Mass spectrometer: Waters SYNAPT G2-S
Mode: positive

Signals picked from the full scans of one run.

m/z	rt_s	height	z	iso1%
155.107	133	1.3e3	-	-
209.129	133	1.2e3	-	-
387.125	133	1.1e3	-	-
211.095	133	9.3e2	-	-
353.157	133	3.9e2	-	-
133.102	134	2.5e3	-	-
684.213	134	2.4e3	-	-
193.122	134	2.2e3	-	-
251.126	134	2.0e3	-	-
316.122	134	1.6e3	-	-
175.112	134	1.5e3	-	-
211.133	134	1.5e3	-	-
297.167	134	1.4e3	-	-
371.131	134	1.4e3	-	-
181.050	134	1.3e3	-	-
189.112	134	1.0e3	-	-
315.124	134	7.1e2	-	-
204.068	134	6.1e2	-	-
187.112	134	4.3e2	-	-
160.076	135	4.0e3	-	-
223.095	135	3.9e3	-	-
176.108	135	3.8e3	-	-
373.148	135	3.5e3	-	-
307.115	135	3.3e3	-	-
152.108	135	2.2e3	-	-
204.102	135	1.4e3	-	-
301.119	135	8.5e2	-	-
281.136	135	7.5e2	-	-
254.140	135	6.7e2	-	-
184.097	136	4.0e3	-	-
392.148	136	3.6e3	-	-
250.144	136	3.2e3	-	-
197.117	136	2.5e3	-	-
118.066	136	2.4e3	-	-
349.122	136	9.4e2	-	-
247.095	136	6.5e2	-	-
464.259	136	6.0e2	-	-
351.138	137	6.5e3	-	-
306.132	137	2.7e3	-	-
153.090	137	2.4e3	-	-
265.155	137	1.0e3	-	-
360.149	137	9.8e2	-	-
328.121	137	9.5e2	-	-
463.087	137	9.1e2	-	-
383.132	137	8.0e2	-	-
258.133	137	7.0e2	-	-
305.151	137	6.0e2	-	-
327.203	138	5.0e3	-	-
187.087	138	3.5e3	-	-
269.173	138	1.9e3	-	-
249.111	138	1.8e3	-	-
373.126	138	1.4e3	-	-
212.128	138	1.4e3	-	-
103.054	138	1.4e3	-	-
159.092	138	1.2e3	-	-
173.118	138	1.0e3	-	-
311.183	138	7.0e2	-	-
457.110	139	6.5e3	-	-
282.132	139	1.8e3	-	-
167.071	139	1.7e3	-	-
149.060	139	1.5e3	-	-
181.123	139	7.9e2	-	-
359.162	139	5.7e2	-	-
123.044	140	6.1e3	-	-
450.139	140	3.7e3	-	-
333.124	140	3.3e3	-	-
126.066	140	3.0e3	-	-
174.092	141	7.1e3	-	-
471.067	141	5.8e3	-	-
326.196	141	4.4e3	-	-
162.092	141	1.9e3	-	-
160.076	141	1.8e3	-	-
107.050	141	1.6e3	-	-
328.212	141	1.2e3	-	-
251.139	141	1.2e3	-	-
188.107	141	1.1e3	-	-
146.060	142	1.6e3	-	-
299.128	142	1.5e3	-	-
253.118	142	1.1e3	-	-
288.122	142	6.1e2	-	-
325.161	142	6.0e2	-	-
162.055	142	5.6e2	-	-
281.174	142	5.0e2	-	-
275.101	144	3.1e3	-	-
293.148	144	1.7e3	-	-
177.055	144	8.2e2	-	-
271.107	144	5.3e2	-	-
385.184	144	5.2e2	-	-
180.139	145	4.5e3	-	-
109.102	145	4.4e3	-	-
327.178	145	4.0e3	-	-
425.178	145	3.4e3	-	-
151.112	145	2.6e3	-	-
123.117	145	2.1e3	-	-
193.124	145	1.9e3	-	-
170.082	145	1.8e3	-	-
427.194	145	1.8e3	-	-
207.065	145	1.7e3	-	-
299.091	145	1.3e3	-	-
233.153	145	1.3e3	-	-
168.102	145	1.3e3	-	-
442.172	145	1.3e3	-	-
270.103	145	1.2e3	-	-
112.112	145	9.3e2	-	-
284.093	145	9.0e2	-	-
423.162	145	8.0e2	-	-
343.136	145	5.5e2	-	-
147.044	145	5.4e2	-	-
428.191	145	4.2e2	-	-
176.108	145	4.1e2	-	-
175.148	146	3.7e3	-	-
135.044	146	2.4e3	-	-
328.185	146	2.1e3	-	-
133.102	146	1.7e3	-	-
131.049	146	1.6e3	-	-
193.159	146	9.2e2	-	-
617.233	146	5.8e2	-	-
206.044	146	4.1e2	-	-
224.128	147	4.7e3	-	-
177.127	147	1.0e3	-	-
309.181	147	9.9e2	-	-
322.132	147	9.1e2	-	-
178.123	147	7.5e2	-	-
264.121	148	6.1e3	-	-
426.176	148	4.2e3	-	-
242.139	148	2.8e3	-	-
127.112	148	2.7e3	-	-
120.081	148	8.8e2	-	-
231.139	148	8.4e2	-	-
239.126	148	7.2e2	-	-
311.184	148	6.7e2	-	-
182.129	149	7.6e3	-	-
408.163	149	1.8e3	-	-
355.172	149	1.1e3	-	-
238.144	149	4.9e2	-	-
328.178	149	4.5e2	-	-
369.152	150	2.8e3	-	-
178.087	150	2.7e3	-	-
150.092	150	2.4e3	-	-
241.105	150	1.5e3	-	-
132.081	150	1.1e3	-	-
224.092	150	8.8e2	-	-
401.181	150	7.7e2	-	-
163.076	150	7.0e2	-	-
263.089	150	6.1e2	-	-
343.186	150	5.6e2	-	-
206.082	150	5.3e2	-	-
246.075	150	5.2e2	-	-
279.159	150	4.3e2	-	-
196.095	151	4.8e3	-	-
285.076	151	2.7e3	-	-
181.086	151	2.0e3	-	-
223.096	151	1.8e3	-	-
172.091	151	1.4e3	-	-
258.103	151	1.2e3	-	-
272.091	151	6.1e2	-	-
243.122	151	5.1e2	-	-
274.106	151	3.5e2	-	-
212.128	152	7.6e3	1	12
179.034	152	6.6e3	-	-
487.063	152	6.2e3	-	-
123.045	152	5.9e3	-	-
227.071	152	4.1e3	-	-
153.019	152	3.7e3	-	-
167.034	152	3.4e3	-	-
413.087	152	2.5e3	-	-
431.097	152	2.5e3	-	-
157.122	152	2.4e3	-	-
148.040	152	2.2e3	-	-
245.081	152	2.0e3	-	-
156.066	152	2.0e3	-	-
225.055	152	1.9e3	-	-
647.175	152	1.8e3	-	-
166.123	152	1.7e3	-	-
287.091	152	1.5e3	-	-
282.132	152	8.5e2	-	-
155.107	152	7.8e2	-	-
199.076	152	7.6e2	-	-
257.108	152	6.9e2	-	-
323.197	152	5.9e2	-	-
280.118	152	5.4e2	-	-
455.113	152	5.2e2	-	-
373.147	153	4.9e3	-	-
151.039	153	3.3e3	-	-
242.139	153	2.9e3	-	-
139.113	153	1.5e3	-	-
201.113	153	1.2e3	-	-
220.098	153	1.1e3	-	-
389.120	153	1.1e3	-	-
295.057	153	8.4e2	-	-
297.076	153	7.8e2	-	-
111.044	153	6.3e2	-	-
452.155	153	4.8e2	-	-
385.147	154	3.2e3	-	-
192.102	154	1.3e3	-	-
214.144	154	1.2e3	-	-
183.102	154	1.0e3	-	-
131.049	154	7.6e2	-	-
308.152	154	4.0e2	-	-
374.253	154	3.6e2	-	-
